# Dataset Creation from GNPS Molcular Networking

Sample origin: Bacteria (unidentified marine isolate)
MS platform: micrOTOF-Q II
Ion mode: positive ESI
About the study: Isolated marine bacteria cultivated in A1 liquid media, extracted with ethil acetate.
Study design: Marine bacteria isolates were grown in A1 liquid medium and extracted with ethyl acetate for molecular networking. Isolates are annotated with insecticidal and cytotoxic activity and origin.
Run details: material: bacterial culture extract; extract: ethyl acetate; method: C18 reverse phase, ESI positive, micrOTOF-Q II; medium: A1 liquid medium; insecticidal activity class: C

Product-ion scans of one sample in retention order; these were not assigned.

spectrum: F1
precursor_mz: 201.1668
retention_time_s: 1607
ions:
  142.155: 33.5
  132.059: 6.0
  131.089: 34.9
  130.073: 6.7
  129.069: 24.2
  128.060: 26.9
  123.078: 24.8
  121.103: 28.2
  115.060: 55.7
  107.082: 60.4
  105.069: 64.5
  103.051: 28.9
  93.079: 23.5
  92.050: 24.8
  91.052: 100.0

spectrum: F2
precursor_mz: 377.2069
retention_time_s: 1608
ions:
  377.212: 89.6
  375.370: 100.0
  375.248: 21.2
  363.330: 9.7
  360.214: 10.1
  299.214: 9.7
  295.225: 10.3
  287.193: 9.0
  268.079: 11.0
  162.048: 9.0
  135.114: 9.4
  134.099: 10.3
  130.057: 10.6
  123.108: 12.2
  111.077: 10.1
  106.097: 8.7
  99.084: 9.0
  97.064: 10.1

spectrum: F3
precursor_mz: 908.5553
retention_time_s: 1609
ions:
  894.540: 16.3
  893.512: 46.9
  892.511: 50.3
  776.535: 19.9
  620.945: 17.2
  542.154: 14.1
  515.328: 13.8
  423.330: 13.2
  353.188: 12.9
  330.188: 15.0
  329.225: 15.6
  309.297: 17.2
  307.983: 14.7
  306.984: 23.9
  269.144: 22.1
  106.066: 18.7
  105.069: 100.0
  103.056: 16.0

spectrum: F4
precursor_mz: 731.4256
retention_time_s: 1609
ions:
  729.519: 3.4
  634.460: 5.8
  633.460: 18.0
  594.558: 2.3
  593.543: 8.8
  592.537: 32.9
  591.534: 100.0
  591.113: 1.9
  380.304: 2.6
  379.324: 2.8
  379.220: 2.4
  378.212: 19.9
  377.208: 65.8
  309.272: 1.9
  280.259: 2.3
  159.041: 1.9
  135.105: 1.9
  95.083: 1.9

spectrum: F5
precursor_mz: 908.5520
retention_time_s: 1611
ions:
  894.528: 19.0
  893.549: 39.5
  892.522: 28.0
  788.454: 12.3
  759.434: 12.0
  585.231: 11.0
  558.327: 11.0
  462.353: 12.3
  422.308: 12.3
  357.181: 16.7
  355.340: 11.0
  354.103: 11.5
  323.183: 11.8
  311.189: 11.5
  305.971: 12.0
  106.074: 12.8
  105.063: 100.0
  103.055: 17.4

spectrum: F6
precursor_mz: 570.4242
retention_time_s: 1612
ions:
  570.417: 100.0
  554.409: 48.6
  553.415: 63.2
  435.239: 28.1
  415.314: 47.6
  407.325: 24.3
  385.206: 22.2
  371.221: 54.5
  355.276: 28.1
  353.224: 19.1
  325.271: 22.6
  307.205: 18.4
  301.275: 39.6
  273.142: 21.2
  270.028: 66.0
  161.021: 18.8
  107.083: 33.0
  103.034: 87.2

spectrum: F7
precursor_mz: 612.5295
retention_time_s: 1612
ions:
  612.528: 100.0
  610.396: 3.1
  609.408: 2.3
  597.463: 9.2
  596.501: 3.4
  594.523: 3.6
  578.400: 1.9
  479.280: 3.4
  415.247: 2.4
  397.325: 2.3
  356.267: 3.0
  327.285: 2.2
  321.244: 2.7
  171.114: 2.6
  118.084: 5.5
  111.043: 2.5
  110.061: 3.1
  100.069: 2.1

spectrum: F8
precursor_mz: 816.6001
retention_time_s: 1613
ions:
  816.603: 24.1
  801.593: 7.8
  800.573: 17.4
  799.560: 21.0
  783.556: 9.3
  782.560: 25.8
  765.563: 5.3
  764.552: 8.9
  763.544: 11.2
  745.524: 8.9
  727.523: 8.1
  722.493: 5.4
  721.514: 6.5
  429.270: 5.2
  357.258: 12.3
  356.269: 68.1
  355.261: 100.0
  337.252: 10.2

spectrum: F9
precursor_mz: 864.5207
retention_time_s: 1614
ions:
  849.497: 43.8
  848.515: 55.0
  745.446: 15.2
  744.448: 21.1
  657.229: 16.1
  565.288: 16.4
  542.171: 16.7
  434.253: 15.2
  423.346: 16.1
  416.237: 15.2
  373.210: 17.5
  341.301: 29.0
  337.229: 17.0
  329.182: 18.7
  328.168: 23.7
  119.046: 17.2
  106.076: 36.3
  105.069: 100.0

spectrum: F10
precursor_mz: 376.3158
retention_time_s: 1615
ions:
  376.318: 100.0
  374.371: 10.4
  358.271: 1.0
  356.243: 1.2
  344.203: 1.4
  335.026: 1.8
  326.222: 1.3
  318.130: 1.3
  311.272: 1.0
  307.911: 1.0
  302.281: 1.1
  302.205: 1.3
  283.212: 1.1
  273.245: 1.3
  119.083: 2.1
  117.088: 1.2
  110.029: 1.5
  96.039: 1.4

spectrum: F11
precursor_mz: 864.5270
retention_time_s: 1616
ions:
  864.516: 24.4
  850.491: 15.1
  849.502: 24.3
  848.501: 29.6
  746.450: 15.9
  745.438: 14.3
  744.439: 20.1
  743.430: 12.7
  478.295: 8.2
  455.277: 8.8
  425.212: 9.8
  371.204: 8.4
  341.298: 7.7
  330.185: 16.8
  251.141: 7.7
  133.086: 18.7
  106.069: 26.2
  105.068: 100.0

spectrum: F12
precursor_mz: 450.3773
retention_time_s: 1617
ions:
  448.384: 9.9
  448.267: 16.8
  433.355: 12.3
  417.286: 10.8
  416.318: 10.5
  407.267: 9.7
  389.276: 11.6
  366.413: 9.0
  301.205: 11.0
  299.262: 14.6
  281.226: 15.7
  279.230: 38.1
  146.131: 10.7
  145.125: 100.0
  121.100: 11.0
  111.068: 10.3
  105.071: 28.2
  97.066: 9.0
